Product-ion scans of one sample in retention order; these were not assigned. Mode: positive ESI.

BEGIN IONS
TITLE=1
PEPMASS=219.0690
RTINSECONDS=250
202.1613 999
159.0451 467
131.0495 447
160.1170 322
105.0334 210
122.0595 195
158.1017 184
201.0536 182
136.0809 135
103.0533 126
187.1395 120
174.0702 118
117.0751 116
106.0701 100
149.0230 96
105.0418 94
79.0587 91
129.0691 83
END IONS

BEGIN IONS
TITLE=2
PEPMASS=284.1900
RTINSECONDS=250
125.0969 999
143.1062 741
107.0909 261
166.1272 206
112.1143 183
155.1095 159
133.0847 139
83.0911 126
118.0671 121
100.1197 118
160.0510 114
114.0916 96
142.1337 93
224.1718 93
184.1313 86
71.0472 85
97.1041 85
132.0787 77
END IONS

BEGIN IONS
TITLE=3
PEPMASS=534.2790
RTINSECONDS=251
103.0404 999
133.0838 877
89.0604 389
291.0937 311
133.0925 285
461.7382 285
213.1225 281
177.1150 268
231.1239 225
497.8816 220
147.0712 207
446.1779 199
147.0605 195
235.1690 182
360.1476 182
191.0925 177
191.1077 169
484.1384 169
END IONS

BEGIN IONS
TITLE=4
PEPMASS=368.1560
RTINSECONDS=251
286.1110 999
287.1098 149
100.1154 102
268.1021 92
112.1068 70
149.0311 63
350.2004 63
219.0823 59
173.0203 55
294.1888 54
100.1096 53
207.0816 51
292.0953 48
140.0897 45
182.0866 45
200.1474 45
81.0710 44
127.0726 40
END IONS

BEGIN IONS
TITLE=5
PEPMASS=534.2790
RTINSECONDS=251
103.0405 999
133.0886 541
221.1404 318
492.2711 236
89.0592 223
177.1168 203
213.1292 196
306.1891 192
368.1583 163
367.1968 143
191.1039 140
286.1771 140
237.0680 133
207.1290 125
361.1988 115
298.1707 113
213.1185 109
134.0932 98
END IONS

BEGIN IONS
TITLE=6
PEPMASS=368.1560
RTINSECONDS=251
286.1093 999
268.0976 217
287.1121 215
295.6995 96
168.0794 85
213.1686 77
100.1125 69
281.1120 68
220.1810 61
350.2083 57
162.0261 51
327.1046 51
155.1319 49
129.1210 48
158.1175 47
169.0218 47
149.0181 43
289.1578 43
END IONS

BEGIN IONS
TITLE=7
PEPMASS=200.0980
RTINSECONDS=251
100.0397 999
100.0455 253
83.0849 210
72.0442 155
131.0487 142
129.0704 141
154.0636 112
82.0360 95
127.0548 93
128.0484 88
89.9468 83
127.0479 83
185.0609 83
55.9405 77
176.0270 65
186.0714 55
128.0575 51
77.0438 50
END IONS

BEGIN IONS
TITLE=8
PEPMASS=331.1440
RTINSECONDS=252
125.0493 999
129.0743 637
331.1426 504
133.0849 472
200.0703 425
139.1128 322
193.0368 322
291.1230 307
162.0762 299
215.0889 291
262.1296 283
149.0720 260
295.1142 260
226.1277 244
243.0971 244
249.0893 244
148.1084 236
185.1004 236
END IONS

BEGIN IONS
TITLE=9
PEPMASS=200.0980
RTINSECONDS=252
100.0403 999
72.0439 347
127.0536 167
154.0656 154
155.0641 116
101.0411 92
171.0582 92
127.0622 89
83.0842 82
82.0344 72
101.0246 72
89.0196 69
128.0497 66
128.0565 60
55.0568 53
157.0968 52
56.0592 50
131.0531 48
END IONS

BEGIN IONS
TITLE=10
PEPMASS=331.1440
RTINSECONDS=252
85.0323 999
93.0378 787
256.0629 750
227.1017 740
246.0653 639
302.8283 610
250.1578 602
174.0855 509
150.0655 490
205.1213 472
225.1665 472
112.0554 416
81.0763 407
249.0977 398
184.0782 388
272.9708 388
143.0838 379
167.0205 379
END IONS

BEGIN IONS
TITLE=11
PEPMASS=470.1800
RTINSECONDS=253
266.0678 999
329.0905 824
122.0220 666
122.0321 644
140.0351 500
331.2702 442
329.0782 421
329.1019 419
266.0866 228
383.7516 218
94.0290 191
127.0370 169
276.7186 169
200.1289 131
248.0588 131
267.0706 128
352.0584 128
256.0853 122
END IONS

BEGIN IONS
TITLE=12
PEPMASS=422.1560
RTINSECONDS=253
207.0649 999
382.1453 766
149.0225 515
346.1244 463
149.0304 355
382.1624 167
167.0367 111
364.1370 100
346.1368 91
232.0987 76
163.0783 76
198.1224 73
364.1545 72
156.0787 70
180.1010 54
167.0284 47
294.2089 45
273.1278 42
END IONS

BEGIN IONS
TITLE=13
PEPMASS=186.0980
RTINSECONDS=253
171.1048 999
172.1075 111
130.0689 70
158.1039 54
131.0891 45
129.0687 43
131.0792 40
156.0800 35
159.0801 35
115.0529 34
170.0925 32
130.0859 32
170.1151 29
154.0799 25
146.1098 24
105.0725 24
129.0822 21
163.9975 21
END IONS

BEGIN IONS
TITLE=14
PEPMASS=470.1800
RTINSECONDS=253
122.0229 999
140.0350 794
266.0661 497
329.0881 455
248.0559 221
385.1788 189
330.0862 184
266.0763 164
127.0380 156
230.0497 131
324.8738 120
308.1279 106
108.0493 103
297.2010 96
234.1606 80
284.0804 80
343.3266 78
435.2878 78
END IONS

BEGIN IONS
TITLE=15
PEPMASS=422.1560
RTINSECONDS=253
207.0671 999
149.0254 800
382.1506 711
346.1308 419
167.0359 241
364.1388 213
364.1292 87
208.0713 78
279.0352 60
262.1074 52
198.1143 49
232.1023 47
286.1020 45
100.0844 43
180.1010 41
224.1552 41
422.1525 39
298.1053 37
END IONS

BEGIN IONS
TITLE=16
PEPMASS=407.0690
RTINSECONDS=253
291.0855 999
201.0384 610
389.0850 583
390.2943 536
291.0993 493
261.1743 436
317.1012 386
292.0896 356
349.0547 336
389.0969 332
305.1304 330
390.2751 296
239.0967 286
307.1227 281
223.0998 276
258.2000 275
321.1540 271
365.2317 240
END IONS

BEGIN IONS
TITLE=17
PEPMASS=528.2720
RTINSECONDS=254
511.2473 999
320.1970 756
510.3185 721
150.0400 452
492.3050 434
297.1487 408
344.2282 400
270.1713 391
107.0541 365
147.0473 313
447.5491 295
86.0938 287
169.0148 287
305.1574 287
378.2662 287
399.2241 287
290.1525 278
221.1243 261
END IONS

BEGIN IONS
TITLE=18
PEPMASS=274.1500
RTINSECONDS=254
158.1044 999
149.0259 938
175.1019 926
175.0847 726
197.1083 652
117.0729 631
173.1188 568
111.0458 515
214.1550 484
67.0522 473
128.0360 473
115.0513 463
188.1275 463
144.1019 452
107.0511 431
105.0320 400
149.0173 398
217.0872 379
END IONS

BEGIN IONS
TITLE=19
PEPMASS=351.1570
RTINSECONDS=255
308.1835 999
311.1892 794
209.1202 516
107.0545 503
192.0700 417
161.1252 404
199.1369 390
292.1789 364
148.0777 357
149.0300 357
112.1067 337
112.1141 304
229.0837 304
276.1577 298
105.0736 284
224.0075 284
258.0041 284
333.1756 284
END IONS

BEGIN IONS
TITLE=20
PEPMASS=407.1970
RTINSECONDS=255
201.0381 999
349.0516 886
291.0925 863
233.0446 681
389.1458 443
291.0800 400
329.0503 322
317.0963 319
291.1004 280
390.2079 249
149.0235 220
252.1140 209
197.0516 194
292.0911 191
336.2329 190
298.1179 187
171.0164 169
123.0077 165
END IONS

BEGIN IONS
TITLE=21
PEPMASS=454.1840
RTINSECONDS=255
122.0262 999
140.0342 612
127.0419 289
140.0450 220
339.0461 196
94.0307 184
266.0686 182
248.0615 100
248.0474 88
135.1167 80
413.0129 79
93.0701 73
454.1869 73
334.1202 71
395.0381 70
372.1400 64
189.0062 57
339.0307 57
END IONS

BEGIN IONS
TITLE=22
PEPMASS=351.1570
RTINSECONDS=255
204.9855 999
149.0225 877
263.1249 642
333.1784 582
207.0677 545
181.0557 504
139.0607 490
308.1860 449
290.2018 442
133.1024 416
208.1015 400
112.1115 393
291.1585 374
205.9896 345
333.2557 345
148.1255 338
333.1605 331
148.0130 324
END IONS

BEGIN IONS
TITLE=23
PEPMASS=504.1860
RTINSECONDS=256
486.1966 999
236.1301 549
300.1457 177
154.0517 146
487.2031 107
272.1524 84
468.1946 77
426.1917 70
426.1715 61
282.1370 60
444.1838 58
154.0458 58
237.1344 51
273.1613 50
218.0688 49
254.1396 48
200.0538 45
172.0577 45
END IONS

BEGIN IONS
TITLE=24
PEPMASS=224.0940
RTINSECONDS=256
149.0261 999
121.0291 658
97.9742 276
97.9680 137
142.9088 137
124.8975 132
125.0709 122
107.0873 110
65.0405 97
84.0438 97
77.0397 71
96.9353 69
130.0754 68
142.0612 62
146.0857 55
148.0929 55
163.0027 55
93.0400 53
END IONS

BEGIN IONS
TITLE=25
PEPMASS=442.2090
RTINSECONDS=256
360.1588 999
333.1466 482
273.1189 351
360.1443 294
149.0319 284
273.1309 254
343.1253 225
343.1426 217
229.0508 178
207.0812 141
361.1628 135
151.0446 125
343.1555 121
181.0489 117
407.2129 117
149.0220 108
229.0429 108
255.1298 100
END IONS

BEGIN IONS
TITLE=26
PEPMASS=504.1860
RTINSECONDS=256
486.1968 999
236.1292 739
154.0501 261
487.2034 216
300.1458 159
272.1530 156
426.1766 139
254.1418 132
444.1870 125
468.1972 95
290.1619 80
237.1400 79
273.0952 67
154.0578 63
237.1288 57
112.0413 55
468.1772 52
426.1939 51
END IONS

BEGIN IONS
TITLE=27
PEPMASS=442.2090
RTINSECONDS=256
360.1580 999
273.1258 366
229.0423 360
207.0686 316
389.2196 260
326.1869 205
343.1382 201
361.1666 151
150.0386 140
418.3209 137
210.0883 135
259.0722 120
300.1318 120
273.1149 118
210.1169 118
226.1406 118
425.1285 118
266.1407 116
END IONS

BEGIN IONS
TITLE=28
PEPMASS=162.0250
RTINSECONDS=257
65.0384 999
115.0583 284
91.0578 196
75.0264 154
93.0320 142
121.0223 114
118.0681 105
122.0294 102
66.0417 91
117.0727 91
79.0517 77
121.0345 75
129.0708 70
117.0584 68
74.0197 58
104.0557 58
118.0600 54
147.1027 51
END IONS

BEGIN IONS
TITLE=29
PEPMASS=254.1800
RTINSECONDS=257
142.1597 999
100.1142 793
124.0762 670
106.0659 387
180.1413 295
86.0982 273
121.0298 206
152.1446 182
126.0538 148
96.0863 135
58.0673 133
154.0556 133
117.0701 129
83.0145 127
204.9725 126
181.1003 124
97.0646 114
129.0772 110
END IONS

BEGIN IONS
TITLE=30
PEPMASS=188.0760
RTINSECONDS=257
173.0838 999
145.0889 368
144.0825 182
174.0849 104
146.1024 89
131.0748 85
172.0810 81
144.0756 81
146.0941 73
128.0648 64
129.0712 51
172.0700 45
105.0706 44
130.0695 43
186.0945 42
159.0935 40
105.0783 39
160.1118 36
END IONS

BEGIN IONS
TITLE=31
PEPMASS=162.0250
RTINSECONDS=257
65.0399 999
75.0242 247
121.0286 232
91.0525 174
93.0387 91
95.0522 80
105.0735 69
136.0263 68
103.0245 66
77.0421 63
103.0568 47
117.0744 46
144.0494 46
144.0889 44
144.0816 44
147.0276 44
92.0261 40
132.0693 40
END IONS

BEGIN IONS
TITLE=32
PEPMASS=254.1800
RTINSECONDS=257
100.1137 999
142.1586 887
124.0767 371
124.0845 331
86.1013 247
86.0956 186
106.0652 163
180.1398 143
211.0906 127
152.1491 120
150.0612 85
198.1475 81
204.9906 68
129.1182 67
144.0783 67
128.0656 65
204.9792 62
126.0542 61
END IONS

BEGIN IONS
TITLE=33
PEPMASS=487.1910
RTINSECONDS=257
355.1770 999
430.1445 461
263.0168 451
470.0652 355
337.2657 309
209.1726 299
END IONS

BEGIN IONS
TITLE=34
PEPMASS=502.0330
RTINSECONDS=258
385.9750 999
341.9840 271
386.9803 211
149.0224 207
279.9834 116
251.9839 90
323.9720 85
357.0304 70
242.0071 67
149.0308 62
251.9971 60
226.0167 52
269.9992 50
313.9892 45
295.9771 43
226.0052 40
220.9565 29
121.0300 29
END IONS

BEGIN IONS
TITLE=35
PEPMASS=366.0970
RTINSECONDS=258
220.9548 999
149.0279 581
149.0199 425
129.0536 311
278.0775 285
277.0696 227
207.0673 179
246.1399 154
325.6761 148
204.9534 140
278.9983 133
323.1815 112
176.9626 112
238.1437 106
284.0975 89
222.9529 82
133.0661 82
112.1164 79
END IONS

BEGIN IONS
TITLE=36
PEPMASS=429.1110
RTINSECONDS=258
179.0305 999
412.2251 985
255.0842 840
215.0934 769
157.0492 661
371.0986 448
255.0935 424
215.0535 404
325.0874 357
157.0575 317
237.0713 263
215.0836 259
179.0443 254
411.1479 212
348.1471 171
412.1351 168
281.1139 150
197.0455 148
END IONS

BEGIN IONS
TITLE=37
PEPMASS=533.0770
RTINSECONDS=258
429.0507 999
352.9989 539
204.9824 493
430.0551 151
309.0253 117
232.9764 77
309.0404 74
411.0390 73
263.0255 64
371.0090 54
353.9970 47
357.0180 30
516.1578 29
310.0287 25
321.1035 25
415.0611 24
205.9878 22
354.0109 21
END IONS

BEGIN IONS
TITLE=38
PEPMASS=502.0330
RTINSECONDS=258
385.9711 999
149.0224 331
341.9941 197
341.9803 184
386.9784 136
269.9992 133
149.0293 112
279.9821 111
242.0024 111
251.9892 99
220.9535 76
323.9725 71
295.9735 71
313.9912 62
357.0115 50
296.9809 43
342.9860 42
457.2559 41
END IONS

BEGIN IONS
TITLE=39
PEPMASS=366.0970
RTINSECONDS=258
220.9565 999
149.0239 811
207.0675 290
278.0689 224
129.0552 186
176.9598 148
150.0285 127
279.0858 117
248.9456 114
212.9997 108
325.1684 100
267.0973 99
204.9566 99
234.0507 93
246.1393 83
325.1516 77
176.9673 77
248.9600 76
END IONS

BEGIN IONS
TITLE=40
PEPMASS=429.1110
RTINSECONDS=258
179.0325 999
157.0522 875
255.0843 826
215.0544 735
371.0952 559
412.2260 553
215.0895 380
179.0454 250
325.0960 231
237.0748 196
201.1168 179
371.1098 175
348.0826 165
303.1399 153
215.0673 148
325.0805 143
273.0954 142
149.0223 110
END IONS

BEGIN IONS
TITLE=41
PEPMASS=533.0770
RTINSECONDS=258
429.0496 999
204.9814 613
352.9992 603
309.0276 206
430.0495 130
263.0235 74
232.9776 73
411.0460 66
309.0432 60
430.0660 41
354.0059 34
371.0124 33
357.0174 32
310.0316 27
205.9844 25
411.0274 23
END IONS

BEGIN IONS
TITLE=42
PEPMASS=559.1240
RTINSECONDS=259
361.0893 999
362.0976 139
177.0542 135
177.0615 45
199.0318 22
END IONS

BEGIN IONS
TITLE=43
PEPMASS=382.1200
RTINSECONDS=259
346.1296 999
232.0980 596
298.1118 264
364.2356 257
364.1454 209
347.1366 193
346.1140 187
347.1844 143
316.1122 135
249.1579 123
220.0941 121
221.1243 113
233.0878 111
275.1792 108
242.1381 104
282.1542 102
157.0915 101
364.2543 99
END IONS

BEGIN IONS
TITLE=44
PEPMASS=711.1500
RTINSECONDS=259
429.0503 999
487.0944 371
430.0555 229
371.0088 110
352.9987 84
487.1147 79
290.0551 63
545.1129 57
488.0976 56
582.2775 48
331.1637 44
255.0397 43
665.2853 40
341.1292 35
204.9775 34
572.0781 32
430.0783 31
205.9890 30
END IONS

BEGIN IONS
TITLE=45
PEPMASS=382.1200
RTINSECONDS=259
346.1312 999
341.1317 412
236.9991 326
365.2056 319
112.1166 316
220.0951 297
300.1228 240
232.1047 204
251.0778 180
298.1094 173
341.1471 168
316.1210 163
364.1481 163
273.1878 161
287.1150 158
149.0223 151
232.0931 151
319.0600 141
END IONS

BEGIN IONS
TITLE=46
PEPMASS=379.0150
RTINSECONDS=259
321.0982 999
211.0795 890
229.0863 780
176.0476 338
262.1487 311
132.0660 291
238.1241 239
275.1552 227
343.1512 225
291.0688 223
159.0868 211
343.1373 203
175.1361 195
120.0874 187
330.1049 187
356.9927 183
280.1443 182
195.0761 179
END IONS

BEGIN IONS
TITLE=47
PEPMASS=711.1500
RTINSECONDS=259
429.0479 999
429.0655 205
430.0525 125
337.0784 101
204.9821 96
515.6741 77
634.2046 77
352.9995 70
118.0871 67
549.2512 67
702.8444 64
649.3304 55
655.2982 54
355.1296 52
382.2254 51
486.1055 51
637.1943 51
688.3423 51
END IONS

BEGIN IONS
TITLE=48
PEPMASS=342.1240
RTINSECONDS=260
149.0229 999
264.1228 779
154.0466 490
154.0580 432
173.1073 322
149.0333 298
210.1176 292
227.0617 286
209.0518 283
150.0275 245
193.0537 218
306.1523 215
108.0728 212
153.0943 205
223.1322 195
279.1519 172
306.2136 171
181.0593 168
END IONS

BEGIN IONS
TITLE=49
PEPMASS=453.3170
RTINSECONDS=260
435.3337 999
209.1652 533
210.1470 258
336.2395 225
436.3371 223
226.1956 195
209.1750 130
336.2251 130
100.1137 129
326.2857 113
228.1582 92
337.0370 88
210.1653 86
413.0878 75
417.3213 74
355.2512 70
355.0323 58
189.0063 55
END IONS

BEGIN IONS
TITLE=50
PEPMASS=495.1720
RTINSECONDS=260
265.1043 999
207.0647 546
495.1701 508
174.1545 448
261.1464 397
452.2792 327
261.1311 251
149.0223 226
168.0986 206
275.0632 191
354.1710 191
168.0365 186
275.0783 186
311.9995 186
197.0617 181
174.9845 171
334.1598 171
352.0250 171
END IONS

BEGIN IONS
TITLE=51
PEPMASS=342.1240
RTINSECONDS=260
149.0238 999
264.1209 279
168.0692 256
154.0545 239
301.0691 188
173.0319 184
207.0630 178
210.1167 169
212.0684 159
181.0628 148
219.9589 137
216.0076 131
210.1083 131
145.0384 127
218.1257 123
261.1322 121
167.0371 120
166.0922 120
END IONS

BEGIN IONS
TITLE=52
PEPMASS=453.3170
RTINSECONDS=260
435.3374 999
209.1678 664
337.0232 553
436.3384 385
210.1475 282
226.1907 236
336.2275 205
210.1601 185
139.0858 123
247.0516 113
204.9783 106
436.1960 106
114.0952 102
349.1125 93
355.0175 89
95.0548 87
127.0610 86
335.2673 84
END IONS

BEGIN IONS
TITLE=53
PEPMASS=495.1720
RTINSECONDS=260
265.1141 999
207.0658 746
478.5192 531
294.1816 447
140.0722 399
168.1123 355
459.2625 237
478.2241 232
461.2025 224
243.1217 219
414.1384 215
304.1509 210
432.3390 197
250.1036 193
400.1643 189
133.0967 184
271.0791 180
318.1356 180
END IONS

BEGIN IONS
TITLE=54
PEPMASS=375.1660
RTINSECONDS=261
261.1317 999
204.9815 883
353.0021 323
167.0345 195
149.0239 178
345.1923 122
371.0050 65
262.1328 41
205.9861 30
207.0666 29
290.1705 21
253.0996 21
END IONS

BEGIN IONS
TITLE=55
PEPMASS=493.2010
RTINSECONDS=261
269.0407 999
359.0100 241
149.0250 219
357.0237 213
359.0264 121
360.0121 75
99.0841 72
270.0587 71
331.2138 69
315.2343 68
396.1595 67
270.0466 55
252.1222 54
150.0231 50
172.1415 49
285.1241 49
207.0623 46
203.9588 45
END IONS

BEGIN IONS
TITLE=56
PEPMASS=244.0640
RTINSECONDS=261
200.0683 999
154.0696 532
154.0627 449
200.0842 329
115.0570 274
103.0562 205
105.0718 192
156.0848 176
120.0811 163
81.0376 147
163.0911 129
155.0704 111
200.1467 105
143.0853 103
111.0816 97
188.1257 95
218.1089 92
172.0771 90
END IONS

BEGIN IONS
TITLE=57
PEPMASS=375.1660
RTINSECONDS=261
261.1325 999
204.9814 997
352.9986 378
167.0375 376
149.0238 356
167.0300 135
345.1913 70
207.0643 65
262.1444 59
262.1298 58
371.0096 48
259.1212 45
79.0534 42
160.9923 35
281.0410 32
375.1607 31
335.1363 28
214.1089 25
END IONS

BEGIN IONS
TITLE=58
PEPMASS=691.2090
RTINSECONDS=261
244.1407 999
611.1506 852
624.3942 818
467.0676 753
682.8116 721
267.0928 638
312.1876 638
464.0488 622
673.2770 622
372.2854 589
655.3143 589
583.1035 573
438.0745 524
650.2840 524
544.1501 508
297.0953 491
378.1960 491
407.1338 491
END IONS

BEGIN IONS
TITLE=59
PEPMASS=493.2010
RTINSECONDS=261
269.0403 999
149.0236 283
359.0124 278
270.0443 250
404.1892 124
357.0297 117
357.0156 89
331.2124 74
263.1020 68
228.9944 57
382.1877 56
358.0273 51
396.1443 50
207.0679 48
235.1052 47
330.1204 47
267.0562 46
357.0474 45
END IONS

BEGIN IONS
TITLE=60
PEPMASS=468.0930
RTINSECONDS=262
204.9824 999
167.0345 939
352.9961 916
385.9727 749
149.0232 660
429.0537 626
371.0083 407
207.0680 232
353.0113 202
354.0016 147
341.9855 141
386.9781 121
430.0522 107
295.9828 90
123.0518 87
205.9880 79
168.0391 75
241.9983 64
END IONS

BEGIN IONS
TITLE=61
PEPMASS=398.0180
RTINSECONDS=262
357.0211 999
363.1768 216
298.1561 173
325.1803 173
346.0539 167
240.0766 160
261.0147 135
246.1110 130
108.0852 126
215.0498 126
381.1113 125
179.0387 124
261.0567 124
380.1015 122
358.0157 120
249.0826 111
243.1191 109
316.1213 107
END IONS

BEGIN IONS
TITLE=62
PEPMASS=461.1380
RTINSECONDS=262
229.0713 999
357.0200 929
357.1180 508
149.0248 395
358.0293 298
403.1219 275
167.0338 241
269.1022 213
179.0291 203
287.1169 194
168.0440 192
197.0661 186
229.0830 186
171.0641 171
215.0495 141
197.0506 141
313.1232 137
379.0310 120
END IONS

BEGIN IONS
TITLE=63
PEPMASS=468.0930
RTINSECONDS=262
352.9974 999
204.9810 963
167.0339 927
429.0491 681
385.9705 651
149.0242 590
371.0078 362
386.9791 175
207.0648 161
430.0558 137
371.0226 113
205.9857 97
354.0023 94
263.0239 80
168.0349 76
372.0150 69
341.9811 58
206.0233 51
END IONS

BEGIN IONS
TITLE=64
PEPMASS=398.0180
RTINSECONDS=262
357.0146 999
357.0317 562
317.1241 330
381.1390 241
149.0208 220
380.1123 220
107.0544 197
267.1006 142
363.0839 142
235.1045 140
144.1059 131
107.0477 129
362.1008 122
77.0440 120
341.1199 116
207.0679 116
213.0578 111
329.0169 103
END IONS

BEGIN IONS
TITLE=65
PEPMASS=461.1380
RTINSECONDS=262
357.0190 999
229.0674 748
357.1122 250
403.1340 218
269.1005 202
287.1135 202
179.0324 173
167.0351 142
204.9884 137
340.0215 134
313.1291 131
192.1605 109
116.1188 91
355.1533 87
404.1549 86
358.0219 85
113.0273 82
288.1294 80
END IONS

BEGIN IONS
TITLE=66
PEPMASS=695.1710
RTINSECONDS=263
413.0725 999
414.0750 280
355.0314 203
337.0215 79
356.0360 53
431.0966 22
END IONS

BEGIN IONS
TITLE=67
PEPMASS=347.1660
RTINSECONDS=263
149.0257 999
265.1330 851
204.9816 805
265.1170 592
337.0210 590
219.1151 484
149.0183 379
193.9614 317
265.9531 311
167.0322 282
149.9744 251
193.9715 222
165.9746 206
338.0178 202
121.0739 194
165.0303 188
229.0569 170
104.0244 153
END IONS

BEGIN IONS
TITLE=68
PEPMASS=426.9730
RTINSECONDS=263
149.0346 999
345.1200 857
149.0217 818
104.0278 781
199.1291 619
286.0452 619
121.0260 599
233.1301 571
409.2113 533
355.1700 514
282.1024 505
155.0720 495
246.0692 476
409.1753 466
173.0800 447
202.0692 447
242.0036 428
304.0340 428
END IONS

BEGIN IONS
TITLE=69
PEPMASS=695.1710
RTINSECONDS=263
413.0723 999
414.0792 266
355.0301 159
337.0184 136
356.0286 50
414.0975 49
338.0237 26
END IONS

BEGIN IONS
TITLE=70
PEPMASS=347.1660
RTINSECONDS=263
204.9818 999
149.0246 989
265.1180 791
219.1097 730
219.1192 444
265.9555 378
167.0350 321
193.9789 318
193.9697 297
165.9779 257
149.9763 252
148.1298 221
329.2001 213
104.0318 194
337.0168 192
217.1021 190
337.0275 181
167.0463 175
END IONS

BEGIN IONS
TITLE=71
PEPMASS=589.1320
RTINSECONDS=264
391.1025 999
365.0520 95
221.0407 85
320.0666 73
246.1280 71
363.0789 70
439.1471 69
493.2513 66
322.0713 60
301.0824 58
510.1701 58
363.1020 56
203.0287 55
341.1310 55
421.1841 51
175.0603 47
277.0239 47
324.1072 47
END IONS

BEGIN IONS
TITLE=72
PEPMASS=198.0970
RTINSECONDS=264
182.0968 999
158.0967 534
183.1081 362
184.1135 266
168.0785 254
170.0971 201
196.1147 190
157.0912 168
143.0676 142
196.1060 121
156.0797 99
116.9767 93
171.0881 89
183.0951 87
142.0730 79
184.1271 78
115.0541 75
136.0115 73
END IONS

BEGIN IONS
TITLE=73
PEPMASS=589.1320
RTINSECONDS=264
391.0976 999
391.1180 390
392.1035 217
311.1875 120
365.0553 84
353.0957 81
364.1100 79
351.0814 76
129.1088 73
221.0474 65
293.0743 65
546.3231 65
547.1993 64
385.9680 62
409.0885 61
321.0686 59
571.2284 56
167.0282 51
END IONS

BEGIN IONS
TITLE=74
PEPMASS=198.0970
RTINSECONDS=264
182.0996 999
158.0943 539
196.1094 256
183.1105 247
157.0884 215
170.1015 192
158.1028 173
168.0821 143
183.0963 131
171.0908 113
72.9866 111
170.0910 110
171.1053 92
172.1191 87
141.0705 81
159.0964 81
116.9723 77
111.0504 65
END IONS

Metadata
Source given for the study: cover crops
Preparation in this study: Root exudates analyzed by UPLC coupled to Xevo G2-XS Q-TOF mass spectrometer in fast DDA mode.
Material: root exudate
Dataset: CoverCrop RootExudates LCMS/MS DDA
